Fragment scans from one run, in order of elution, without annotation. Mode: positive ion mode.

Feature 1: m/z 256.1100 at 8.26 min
137.023	100
138.850	73
200.079	87
221.282	80
234.980	81

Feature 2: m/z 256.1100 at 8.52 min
69.070	65
95.086	100
200.079	98
207.874	62
228.075	76

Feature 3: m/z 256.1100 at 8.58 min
67.055	80
78.090	87
225.924	94
228.075	100
238.763	90

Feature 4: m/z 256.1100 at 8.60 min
70.907	61
200.080	100
210.147	57
237.774	57

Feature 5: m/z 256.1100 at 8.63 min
164.963	51
200.079	100
238.177	63

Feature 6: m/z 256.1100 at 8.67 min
90.918	46
117.952	48
150.064	55
200.079	100
228.887	48
236.998	47
256.110	65

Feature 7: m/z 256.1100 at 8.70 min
66.968	76
137.022	77
200.079	100

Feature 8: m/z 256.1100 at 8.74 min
50.946	54
54.936	50
67.919	49
80.031	52
200.078	100
228.075	70
232.232	60

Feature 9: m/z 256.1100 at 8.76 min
104.909	49
200.079	100

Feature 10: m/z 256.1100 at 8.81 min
200.080	100

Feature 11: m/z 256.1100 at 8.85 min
55.950	63
177.951	49
200.079	100

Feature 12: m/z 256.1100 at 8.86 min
121.895	51
176.955	56
200.079	100
232.118	60

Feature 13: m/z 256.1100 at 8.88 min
56.964	76
66.903	67
73.050	64
106.047	62
118.964	59
137.023	100
200.079	99
228.075	73
233.010	58

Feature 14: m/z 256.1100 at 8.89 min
50.965	71
85.968	81
121.063	67
168.067	78
200.079	100

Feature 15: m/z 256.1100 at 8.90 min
200.078	100
242.768	82

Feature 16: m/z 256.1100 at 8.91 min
85.899	47
91.054	50
200.078	100

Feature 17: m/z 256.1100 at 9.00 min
69.071	67
95.086	75
134.084	63
142.121	68
182.066	61
200.079	100

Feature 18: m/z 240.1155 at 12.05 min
59.061	34
86.061	28
109.076	52
110.071	100
134.071	32
135.066	42
136.074	88
182.070	39
189.783	30
195.123	62
199.098	79
200.106	34
213.113	39
217.108	53

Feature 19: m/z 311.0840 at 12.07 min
59.061	28
84.056	21
90.977	89
92.955	14
106.951	71
108.056	17
110.071	100
111.068	15
125.082	22
126.066	15
136.087	18
137.082	28
149.082	39
151.098	21
160.087	25
174.938	39
174.998	67
184.890	20
185.081	19
187.097	20
202.109	77
227.103	52
228.124	28
242.118	19
244.130	39
253.120	19
268.131	18
269.149	21

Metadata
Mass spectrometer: Q Exactive Plus
Method: positive mode, Q Exactive Plus
Run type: pooled QC
Data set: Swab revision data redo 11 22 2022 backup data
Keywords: mass spectrometry, Carnitine, Cyclobenzaprine, Hydroxybupropion, Phenylacetyl L-glutamine
MassIVE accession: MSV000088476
